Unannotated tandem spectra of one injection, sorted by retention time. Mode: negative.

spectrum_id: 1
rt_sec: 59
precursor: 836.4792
(78.922 24),
(253.216 12),
(353.047 100),
(354.041 12),
(375.032 24),
(729.040 24),
(729.070 47),
(729.082 73),
(729.469 12),
(729.564 35),
(730.057 12),
(730.118 24),
(740.485 12),
(740.524 12),
(742.540 68),
(742.563 24),
(743.547 12),
(749.498 24),
(836.469 35)
//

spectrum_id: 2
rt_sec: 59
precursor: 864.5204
(78.910 4),
(78.918 14),
(78.928 4),
(80.914 4),
(279.232 7),
(281.246 11),
(281.255 4),
(327.223 7),
(327.241 7),
(353.045 7),
(354.049 4),
(417.255 4),
(729.032 4),
(729.078 11),
(740.493 4),
(740.543 4),
(742.521 7),
(742.555 7),
(746.493 4),
(762.495 4),
(768.532 14),
(768.544 14),
(770.559 100),
(771.554 7),
(771.574 14),
(790.517 25),
(791.541 7),
(836.457 7),
(836.489 4),
(836.558 4)
//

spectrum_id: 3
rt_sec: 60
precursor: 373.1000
(59.010 4),
(78.918 100),
(93.032 4),
(96.962 4),
(129.054 4),
(157.000 8),
(157.986 4),
(157.996 4),
(158.992 8),
(158.999 4),
(198.067 12),
(236.104 4)
//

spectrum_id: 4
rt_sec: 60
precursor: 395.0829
(59.013 50),
(59.019 100),
(78.918 100),
(80.917 50),
(93.032 50),
(121.024 50),
(129.055 50),
(184.820 50),
(198.063 50),
(220.153 50),
(221.152 100),
(236.101 100),
(241.072 50),
(277.013 100),
(293.182 50),
(314.969 50),
(322.048 50)
//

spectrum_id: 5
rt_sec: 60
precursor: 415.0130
(71.014 8),
(78.915 17),
(78.923 25),
(80.916 100),
(96.958 8),
(116.926 8),
(192.043 8),
(194.052 17),
(255.111 8),
(277.013 8),
(311.160 8),
(327.233 8),
(377.023 8),
(377.081 8),
(395.195 8)
//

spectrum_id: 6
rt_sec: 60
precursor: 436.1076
(74.006 8),
(78.919 25),
(79.958 8),
(80.914 100),
(130.058 8),
(162.826 16),
(162.842 25),
(192.045 16),
(351.028 16),
(375.026 8),
(376.028 16),
(377.029 8),
(434.218 8)
//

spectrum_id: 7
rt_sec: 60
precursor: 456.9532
(353.047 100),
(354.054 6),
(355.057 6),
(375.031 9)
//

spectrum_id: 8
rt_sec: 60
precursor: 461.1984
(78.917 6),
(80.917 14),
(129.052 3),
(160.837 3),
(221.150 6),
(221.165 3),
(236.099 3),
(293.173 3),
(309.091 3),
(353.042 100),
(354.049 9),
(355.036 6),
(355.051 11),
(355.070 6),
(357.051 3),
(375.018 11),
(375.042 9),
(376.017 3),
(377.026 3)
//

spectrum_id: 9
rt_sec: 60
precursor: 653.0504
(221.150 7),
(353.047 100),
(356.536 7),
(461.365 7)
//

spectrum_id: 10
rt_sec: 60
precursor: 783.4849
(80.919 10),
(353.042 21),
(375.023 10),
(687.517 31),
(687.546 100),
(688.530 10),
(689.489 10),
(689.563 21),
(690.504 10),
(731.584 10)
//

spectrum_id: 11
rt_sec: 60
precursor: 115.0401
(97.936 100)
//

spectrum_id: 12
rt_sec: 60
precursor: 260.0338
(41.996 33),
(45.995 33),
(57.973 67),
(59.014 100),
(60.021 33),
(71.015 33),
(78.914 33),
(79.960 67),
(80.917 67),
(80.963 33),
(83.025 67),
(99.924 100),
(108.018 33),
(111.941 67),
(127.990 33),
(129.000 33),
(129.049 33),
(139.990 67),
(166.051 33),
(174.038 33),
(178.806 33),
(180.815 67),
(180.837 33)
//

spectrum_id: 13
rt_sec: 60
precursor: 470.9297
(163.896 3),
(351.028 3),
(353.047 100),
(354.046 13),
(354.059 4),
(391.002 8),
(391.013 11)
//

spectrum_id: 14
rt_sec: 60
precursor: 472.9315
(353.053 100),
(354.046 5),
(355.049 9),
(356.053 2),
(371.056 23),
(391.000 10),
(392.997 2)
//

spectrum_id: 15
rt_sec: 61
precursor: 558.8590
(129.054 3),
(182.825 14),
(351.030 3),
(353.045 100),
(354.054 6),
(355.065 6),
(356.064 3),
(371.039 6),
(371.061 8),
(371.074 3),
(375.026 11),
(390.991 3),
(391.008 6),
(454.952 14),
(456.960 14),
(473.250 3),
(473.281 6)
//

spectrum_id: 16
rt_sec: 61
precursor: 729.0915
(353.044 100),
(354.051 6),
(375.026 14),
(729.081 54)
//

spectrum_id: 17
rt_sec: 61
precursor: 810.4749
(78.920 13),
(253.211 11),
(253.233 3),
(255.227 5),
(281.252 5),
(353.044 53),
(354.048 3),
(354.070 3),
(375.023 6),
(376.041 3),
(480.288 3),
(714.498 14),
(714.551 5),
(716.509 100),
(717.517 8),
(728.508 3),
(729.085 24),
(729.525 3),
(729.559 3),
(730.072 5),
(810.481 13)
//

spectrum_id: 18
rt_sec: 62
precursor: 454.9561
(353.044 100),
(354.051 8),
(375.031 13)
//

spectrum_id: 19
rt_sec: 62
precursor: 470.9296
(353.044 100),
(354.048 4),
(375.023 3),
(390.997 10)
//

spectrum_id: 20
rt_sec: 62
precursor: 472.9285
(353.042 100),
(354.046 8),
(355.043 6),
(371.061 15),
(390.999 9)
//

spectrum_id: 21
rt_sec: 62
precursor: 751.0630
(129.059 14),
(303.227 14),
(304.229 14),
(305.227 5),
(330.252 5),
(331.269 5),
(353.047 67),
(354.048 9),
(355.035 5),
(371.055 14),
(373.846 5),
(375.026 100),
(376.028 5),
(390.991 5),
(473.259 5),
(677.487 5),
(701.539 9),
(751.072 87)
//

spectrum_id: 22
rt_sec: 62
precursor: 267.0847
(59.011 13),
(61.988 20),
(77.038 7),
(78.919 26),
(79.960 7),
(80.912 13),
(80.962 7),
(85.066 7),
(96.966 26),
(98.958 33),
(115.041 100),
(119.043 13),
(129.055 93),
(136.007 7),
(137.014 7),
(137.024 7),
(145.024 7),
(151.035 7),
(151.047 7),
(153.023 7),
(162.018 7),
(165.896 7),
(171.130 13),
(179.090 20),
(182.829 7),
(185.114 7),
(195.043 7)
//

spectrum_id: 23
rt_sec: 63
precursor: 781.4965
(78.920 9),
(80.917 9),
(303.228 6),
(304.234 3),
(346.075 3),
(353.058 6),
(354.046 3),
(456.936 3),
(457.942 3),
(685.495 6),
(685.532 15),
(685.569 3),
(686.515 6),
(687.542 100),
(687.667 3),
(688.478 9),
(688.500 6),
(688.522 3),
(688.559 9),
(729.559 3),
(730.547 3),
(731.542 12),
(731.591 3),
(781.492 15)
//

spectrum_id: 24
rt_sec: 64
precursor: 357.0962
(59.019 23),
(61.990 5),
(78.919 7),
(79.960 95),
(80.917 5),
(80.968 8),
(81.956 7),
(82.963 5),
(87.055 3),
(93.032 7),
(94.037 4),
(94.047 4),
(95.039 3),
(129.054 5),
(157.130 3),
(158.095 3),
(163.081 13),
(165.086 3),
(182.092 3),
(195.049 5),
(196.053 5),
(197.042 3),
(227.019 4),
(233.155 43),
(243.030 24),
(255.088 5),
(263.024 7),
(264.030 13),
(272.079 5),
(273.084 4),
(275.098 5),
(277.139 7),
(277.155 4),
(291.086 4),
(329.048 23),
(357.098 100)
//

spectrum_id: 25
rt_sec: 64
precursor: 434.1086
(78.919 100),
(80.915 52),
(129.047 7),
(129.059 14),
(153.046 7),
(160.845 35),
(171.055 7),
(192.047 21),
(259.972 7),
(281.111 7),
(282.106 14),
(352.037 7),
(374.234 7),
(375.007 21),
(375.029 35),
(376.033 14),
(376.047 14)
//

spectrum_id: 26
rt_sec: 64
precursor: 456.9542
(353.045 100),
(354.051 6),
(355.051 8),
(375.029 14)
//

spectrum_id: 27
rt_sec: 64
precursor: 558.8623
(78.916 3),
(182.819 6),
(182.838 3),
(353.050 100),
(354.054 6),
(355.049 7),
(375.029 14),
(377.023 3),
(456.942 6)
//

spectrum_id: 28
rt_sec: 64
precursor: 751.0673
(303.225 15),
(304.224 5),
(305.240 5),
(306.240 5),
(331.267 5),
(332.252 5),
(353.050 15),
(354.035 5),
(355.051 5),
(375.023 59),
(376.033 5),
(454.955 5),
(751.064 100)
//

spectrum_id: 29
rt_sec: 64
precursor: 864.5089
(78.920 10),
(80.914 5),
(255.243 5),
(281.245 10),
(303.232 5),
(327.225 5),
(328.233 5),
(330.260 5),
(375.015 10),
(375.026 15),
(454.955 5),
(746.485 5),
(746.512 5),
(751.026 5),
(751.080 10),
(751.526 10),
(751.553 15),
(768.528 15),
(768.567 5),
(768.602 5),
(769.545 5),
(769.588 5),
(770.555 100),
(771.526 5),
(771.562 5),
(771.585 15),
(790.493 15),
(790.544 69),
(791.520 5),
(864.509 32)
//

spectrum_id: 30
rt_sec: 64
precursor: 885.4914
(78.920 16),
(129.054 49),
(182.817 16),
(241.008 16),
(353.042 16),
(717.514 16),
(741.518 16),
(742.532 16),
(747.499 16),
(768.524 16),
(770.555 100),
(770.574 49),
(789.529 16),
(790.489 16),
(790.528 66),
(790.560 33),
(791.520 33),
(791.548 49),
(791.560 16),
(792.537 16),
(805.469 16),
(864.488 33),
(864.566 16),
(865.517 33),
(882.712 16),
(882.778 16)
//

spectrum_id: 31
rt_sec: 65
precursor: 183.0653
(45.994 2),
(78.919 77),
(79.957 2),
(80.916 100),
(101.926 4),
(109.016 11),
(111.047 3),
(123.013 2),
(137.010 3),
(137.020 5),
(139.077 45)
//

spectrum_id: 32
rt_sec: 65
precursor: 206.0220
(41.998 26),
(65.018 50),
(65.995 26),
(76.021 26),
(78.916 100),
(78.924 26),
(80.914 76),
(80.963 50),
(93.032 50),
(132.042 26),
(134.027 50),
(136.009 26),
(144.021 76),
(162.033 26)
//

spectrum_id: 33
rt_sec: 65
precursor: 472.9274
(353.047 100),
(354.056 6),
(355.049 10),
(371.064 9),
(391.002 8)
//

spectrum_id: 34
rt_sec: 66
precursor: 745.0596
(253.213 3),
(255.232 10),
(256.234 3),
(281.250 22),
(282.250 12),
(353.047 100),
(354.046 5),
(390.999 5),
(745.061 11)
//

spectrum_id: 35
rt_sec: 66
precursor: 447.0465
(78.920 12),
(80.915 100),
(112.990 4),
(114.042 8),
(129.052 4),
(169.096 4),
(184.822 4),
(197.082 4),
(221.150 4),
(250.044 4),
(287.134 8),
(293.170 4),
(340.027 4),
(344.070 4),
(353.053 8),
(388.035 8),
(388.063 4)
//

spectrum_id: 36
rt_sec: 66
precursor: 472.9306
(353.047 100),
(354.046 5),
(355.041 5),
(371.064 10),
(391.000 6)
//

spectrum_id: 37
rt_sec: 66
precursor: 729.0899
(353.045 100),
(354.049 6),
(375.029 12),
(729.081 53)
//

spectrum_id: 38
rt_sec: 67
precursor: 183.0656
(41.003 2),
(41.998 2),
(45.993 2),
(57.034 2),
(59.016 5),
(67.021 2),
(68.995 2),
(78.920 98),
(79.019 2),
(80.919 100),
(83.051 2),
(101.063 7),
(101.926 7),
(109.018 10),
(111.013 2),
(111.043 2),
(112.054 2),
(123.008 5),
(137.017 5),
(139.077 55),
(183.063 2)
//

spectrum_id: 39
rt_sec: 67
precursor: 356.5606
(59.014 44),
(61.985 9),
(78.918 18),
(79.960 100),
(80.917 26),
(80.966 9),
(81.955 26),
(82.961 9),
(93.034 18),
(94.039 18),
(95.039 9),
(109.024 9),
(129.049 9),
(139.074 9),
(159.079 9),
(163.070 9),
(182.825 9),
(196.044 18),
(197.048 9),
(209.095 9),
(227.021 9),
(233.157 26),
(243.030 44),
(263.020 9),
(274.090 9),
(277.144 18),
(329.045 9)
//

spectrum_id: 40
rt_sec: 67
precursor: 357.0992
(59.017 23),
(61.993 4),
(79.958 85),
(80.917 9),
(80.962 4),
(81.951 4),
(93.036 9),
(94.035 4),
(95.040 4),
(129.057 9),
(150.073 9),
(163.068 9),
(195.040 4),
(196.048 4),
(197.052 9),
(218.125 4),
(233.153 13),
(234.096 4),
(234.167 4),
(243.026 28),
(264.028 4),
(273.091 9),
(275.091 9),
(275.105 4),
(277.102 4),
(277.144 13),
(283.101 4),
(291.088 4),
(298.992 4),
(329.053 22),
(357.101 100)
//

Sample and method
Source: Homo sapiens
Instrument: ABI Sciex 6600 TripleTOF
Study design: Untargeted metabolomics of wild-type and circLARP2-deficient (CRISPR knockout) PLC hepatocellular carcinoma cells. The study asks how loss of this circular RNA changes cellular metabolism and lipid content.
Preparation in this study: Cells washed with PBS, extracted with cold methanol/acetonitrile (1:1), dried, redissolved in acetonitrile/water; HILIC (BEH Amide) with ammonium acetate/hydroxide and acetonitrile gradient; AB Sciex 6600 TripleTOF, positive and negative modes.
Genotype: circLARP2 knockout
Strain: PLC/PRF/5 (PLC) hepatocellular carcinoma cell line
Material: Cultured cells
Sample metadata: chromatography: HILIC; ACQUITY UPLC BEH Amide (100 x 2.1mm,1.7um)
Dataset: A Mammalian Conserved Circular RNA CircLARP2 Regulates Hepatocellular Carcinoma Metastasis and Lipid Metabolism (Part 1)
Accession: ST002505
